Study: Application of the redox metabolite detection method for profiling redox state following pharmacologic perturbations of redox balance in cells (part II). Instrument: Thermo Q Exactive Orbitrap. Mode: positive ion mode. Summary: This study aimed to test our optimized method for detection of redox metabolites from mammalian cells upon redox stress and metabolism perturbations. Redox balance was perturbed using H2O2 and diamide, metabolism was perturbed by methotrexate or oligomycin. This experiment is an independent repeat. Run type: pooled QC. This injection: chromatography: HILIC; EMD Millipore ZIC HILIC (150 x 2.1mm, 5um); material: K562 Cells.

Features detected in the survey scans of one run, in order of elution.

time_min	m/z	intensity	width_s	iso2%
9.77	167.107	6.1e4	208	-
9.81	265.079	1.1e5	15	-
9.81	332.331	8.5e4	37	-
9.81	131.162	8.0e4	55	-
9.81	261.242	6.7e4	477	-
9.81	532.384	6.5e4	81	-
9.81	102.091	5.9e4	26	-
9.81	116.107	5.7e4	44	-
9.81	106.086	4.2e4	9	-
9.81	140.107	4.0e4	24	-
9.84	210.196	1.6e5	74	-
9.84	448.363	1.3e5	168	-
9.84	159.149	1.2e5	74	-
9.84	182.165	9.0e4	70	-
9.84	270.148	8.9e4	33	-
9.84	409.183	8.2e4	109	-
9.84	214.059	8.1e4	9	-
9.84	126.103	7.8e4	13	-
9.84	72.081	7.8e4	81	-
9.84	144.066	7.1e4	13	-
9.84	281.057	7.1e4	15	-
9.84	238.180	7.0e4	55	-
9.84	212.084	6.7e4	26	-
9.84	117.139	6.4e4	11	-
9.84	376.060	6.3e4	55	-
9.84	116.071	5.6e4	28	-
9.84	174.128	5.4e4	241	-
9.84	128.082	5.2e4	11	-
9.84	100.076	4.8e4	50	-
9.84	136.087	4.7e4	35	-
9.84	611.184	4.2e4	46	-
9.84	460.269	4.1e4	11	-
9.84	251.070	3.6e4	9	-
9.88	88.039	1.3e5	13	-
9.88	116.034	1.1e5	11	-
9.88	732.097	1.0e5	11	-
9.88	383.056	1.0e5	11	-
9.88	355.057	8.5e4	9	-
9.88	357.283	4.2e4	15	-
9.88	181.108	4.2e4	11	-
9.92	306.075	1.3e5	13	-
9.92	378.069	1.1e5	11	-
9.92	170.129	6.5e4	83	-
9.92	140.126	5.7e4	83	-
9.92	213.018	5.2e4	9	-
9.92	564.997	4.5e4	9	-
9.92	130.086	3.5e4	13	-
9.95	365.105	9.5e4	28	-
9.95	199.990	8.7e4	9	-
9.95	193.095	7.4e4	15	-
9.95	216.985	7.0e4	9	-
9.95	268.029	6.3e4	20	-
9.95	274.068	5.8e4	9	-
9.95	543.015	5.1e4	9	-
9.95	155.043	4.9e4	11	-
9.95	126.066	4.4e4	11	-
9.95	107.070	2.8e4	9	-
9.99	450.019	1.1e5	11	-
9.99	582.273	8.1e4	17	-
9.99	448.047	6.4e4	11	-
9.99	143.107	4.8e4	50	-
9.99	353.120	4.3e4	15	-
9.99	316.188	3.8e4	13	-
9.99	444.332	3.1e4	11	-
9.99	137.082	2.9e4	11	-
9.99	117.091	2.8e4	13	-
10.03	313.175	9.2e4	543	-
10.03	361.052	6.6e4	9	-
10.03	272.138	5.7e4	83	-
10.03	358.201	5.5e4	168	-
10.03	210.998	5.0e4	13	-
10.03	125.036	4.8e4	31	-
10.03	280.104	4.7e4	39	-
10.03	620.436	3.6e4	13	-
10.06	184.082	1.3e5	11	-
10.06	417.091	1.2e5	13	-
10.06	439.073	9.0e4	11	-
10.06	112.051	4.6e4	22	-
10.06	181.122	4.0e4	42	-
10.06	142.086	3.8e4	15	-
10.06	237.170	3.8e4	18	-
10.06	106.086	3.6e4	20	-
10.06	100.024	3.3e4	9	-
10.06	289.248	3.0e4	9	-
10.10	467.043	1.5e5	11	-
10.10	291.016	1.3e5	13	-
10.10	213.040	1.3e5	11	-
10.10	290.020	1.2e5	11	-
10.10	82.014	1.0e5	157	-
10.10	257.153	9.6e4	33	-
10.10	297.021	7.2e4	13	-
10.10	194.032	7.0e4	9	-
10.10	90.055	6.4e4	15	-
10.10	271.972	6.2e4	11	-
10.10	340.027	6.0e4	9	-
10.10	86.060	5.8e4	118	-
10.10	126.103	5.7e4	168	-
10.10	449.033	5.6e4	9	-
10.10	538.163	5.4e4	125	-
10.10	249.999	5.4e4	13	-
